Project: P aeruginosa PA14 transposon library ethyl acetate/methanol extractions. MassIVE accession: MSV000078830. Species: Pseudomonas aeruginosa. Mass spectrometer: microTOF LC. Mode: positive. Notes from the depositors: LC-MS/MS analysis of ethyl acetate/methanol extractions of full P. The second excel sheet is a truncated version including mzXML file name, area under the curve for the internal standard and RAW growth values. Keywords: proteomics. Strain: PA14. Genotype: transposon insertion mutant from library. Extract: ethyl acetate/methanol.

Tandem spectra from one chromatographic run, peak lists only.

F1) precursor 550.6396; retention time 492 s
#m/z (Th),Relative intensity
123.066,23
196.071,23
260.178,28
288.192,57
298.346,100
299.360,35
302.101,26
308.214,27
313.188,67
360.312,23
379.185,28
411.147,24
412.091,24
518.341,40
547.390,57

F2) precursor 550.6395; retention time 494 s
#m/z (Th),Relative intensity
260.169,32
269.173,37
270.163,27
276.935,32
286.182,80
288.196,39
298.354,100
299.357,27
302.855,34
313.194,97
355.153,36
412.170,44
519.344,49

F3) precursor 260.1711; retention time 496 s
#m/z (Th),Relative intensity
125.147,1
130.068,1
146.064,10
147.069,15
148.072,2
158.057,1
159.069,4
160.071,1
162.060,1
167.081,1
172.077,2
174.057,2
175.064,52
176.069,9
186.061,4
187.062,2
188.072,10
189.077,2
202.094,2
228.130,1
258.156,3
260.168,100

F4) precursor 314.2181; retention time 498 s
#m/z (Th),Relative intensity
95.086,6
146.062,13
147.071,15
148.072,10
159.073,10
160.072,4
162.059,8
173.083,5
174.058,4
174.133,6
175.066,52
176.069,9
186.062,10
188.076,12
189.080,6
196.081,4
202.081,11
259.167,5
296.189,5
312.203,12
312.686,4
314.213,100

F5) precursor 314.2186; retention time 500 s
#m/z (Th),Relative intensity
132.041,17
146.064,38
147.072,11
158.053,13
159.072,13
160.038,11
171.067,13
172.069,11
174.059,21
175.064,100
176.072,32
184.069,15
186.059,27
188.073,37
192.066,13
200.095,13
202.087,22
215.093,12
230.120,27
232.123,17
305.167,16
312.191,26

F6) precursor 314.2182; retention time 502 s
#m/z (Th),Relative intensity
146.060,68
147.071,21
148.072,26
159.063,17
162.057,35
172.068,24
174.052,32
175.063,97
176.071,37
186.053,31
188.071,100
189.073,14
195.793,14
196.087,15
198.092,17
200.074,30
202.082,25
215.120,24
224.112,18
284.203,15
312.194,46
312.366,29

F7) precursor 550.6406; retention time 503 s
#m/z (Th),Relative intensity
199.089,84
288.052,78
288.200,69
298.339,87
299.347,69
300.970,100
313.189,81
329.284,69
372.178,91
379.182,66
509.408,81
511.395,69

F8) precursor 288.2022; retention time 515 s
#m/z (Th),Relative intensity
129.055,24
146.061,37
147.068,15
158.052,15
159.066,27
162.052,15
175.067,46
176.080,16
184.068,21
186.055,87
187.060,15
188.072,22
189.080,15
198.098,13
199.094,15
200.071,17
201.082,21
202.091,12
270.235,13
286.183,100

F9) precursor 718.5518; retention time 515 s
#m/z (Th),Relative intensity
81.070,7
111.124,5
125.132,7
135.116,7
142.030,7
147.118,6
149.143,5
159.973,6
183.187,9
265.259,9
266.262,9
282.278,5
308.292,10
312.244,9
313.273,11
339.296,5
551.760,6
575.499,29
576.513,17
577.519,100
578.515,33
580.525,5

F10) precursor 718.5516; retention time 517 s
#m/z (Th),Relative intensity
69.074,9
96.089,9
121.108,9
135.120,10
211.240,7
237.219,14
238.231,10
239.238,15
247.238,14
265.253,8
280.264,9
283.271,9
308.284,10
313.243,8
339.290,12
575.508,39
576.495,15
577.520,100
578.520,28
579.528,14
650.279,9
708.090,10

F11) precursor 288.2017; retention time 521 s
#m/z (Th),Relative intensity
118.069,8
130.063,8
147.064,9
159.072,9
174.060,4
175.065,72
186.053,52
188.083,11
189.083,14
197.125,6
198.093,9
200.071,6
218.867,6
228.148,8
286.181,86
288.198,100

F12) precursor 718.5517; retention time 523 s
#m/z (Th),Relative intensity
83.085,7
95.089,6
99.079,8
113.101,6
166.167,6
223.169,8
239.234,7
265.254,7
280.259,6
282.284,21
308.303,6
311.257,9
339.294,18
340.307,11
425.973,6
436.282,6
509.870,7
575.498,33
576.515,23
577.517,100
578.516,43
579.535,12

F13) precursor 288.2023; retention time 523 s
#m/z (Th),Relative intensity
146.068,14
159.075,14
161.047,21
175.062,25
185.993,19
186.056,14
187.061,58
188.064,16
189.079,16
199.098,18
200.080,14
202.068,13
214.084,14
243.026,27
286.182,100

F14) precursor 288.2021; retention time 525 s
#m/z (Th),Relative intensity
95.061,19
117.059,26
146.061,23
159.069,51
160.070,24
174.056,25
175.063,96
178.149,30
184.094,19
186.055,100
187.059,18
193.136,21
228.138,36
284.784,12
286.179,90
